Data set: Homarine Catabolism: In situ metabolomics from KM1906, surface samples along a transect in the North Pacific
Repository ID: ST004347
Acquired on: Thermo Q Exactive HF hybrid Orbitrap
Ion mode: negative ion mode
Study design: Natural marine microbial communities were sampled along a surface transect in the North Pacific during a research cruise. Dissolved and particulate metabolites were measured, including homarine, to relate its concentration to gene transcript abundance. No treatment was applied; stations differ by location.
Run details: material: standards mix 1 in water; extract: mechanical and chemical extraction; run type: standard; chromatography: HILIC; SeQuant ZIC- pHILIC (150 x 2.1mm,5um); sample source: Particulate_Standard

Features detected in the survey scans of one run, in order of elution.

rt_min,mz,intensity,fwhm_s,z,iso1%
7.06,107.049,5.1e4,10,-,-
7.06,93.008,4.3e4,6,-,-
7.07,145.051,1.5e5,11,-,-
7.07,297.070,8.1e4,14,-,-
7.07,95.024,5.5e4,6,-,-
7.09,379.978,1.8e5,14,-,-
7.09,61.017,1.7e5,10,-,-
7.09,100.039,6.3e4,27,-,-
7.09,215.082,6.3e4,8,-,-
7.09,171.102,5.6e4,33,-,-
7.10,114.935,2.3e5,72,-,-
7.10,265.148,4.9e4,8,-,-
7.12,190.009,7.5e4,17,-,-
7.12,283.630,5.9e4,14,-,-
7.13,212.236,8.5e4,10,-,-
7.13,203.092,4.9e4,7,-,-
7.15,337.331,5.0e4,8,-,-
7.18,474.286,6.6e4,19,-,-
7.18,165.040,5.1e4,10,-,-
7.19,127.075,5.0e4,19,-,-
7.21,93.044,9.4e4,12,-,-
7.22,89.023,1.6e5,89,-,-
7.22,129.055,1.0e5,56,-,-
7.25,88.987,7.3e4,17,-,-
7.27,99.925,4.4e4,8,-,-
7.28,300.979,2.0e5,9,-,-
7.28,110.035,1.2e5,8,-,-
7.28,157.051,1.1e5,7,-,-
7.28,84.044,8.6e4,14,-,-
7.28,143.070,8.0e4,29,-,-
7.28,95.024,7.4e4,5,-,-
7.28,125.034,5.8e4,13,-,-
7.30,80.011,1.0e5,56,-,-
7.30,157.011,8.0e4,5,-,-
7.30,157.086,6.4e4,7,-,-
7.30,227.057,6.3e4,10,-,-
7.30,560.874,6.2e4,5,-,-
7.31,98.024,2.5e5,49,-,-
7.31,397.988,1.4e5,26,-,-
7.31,134.035,1.3e5,9,-,-
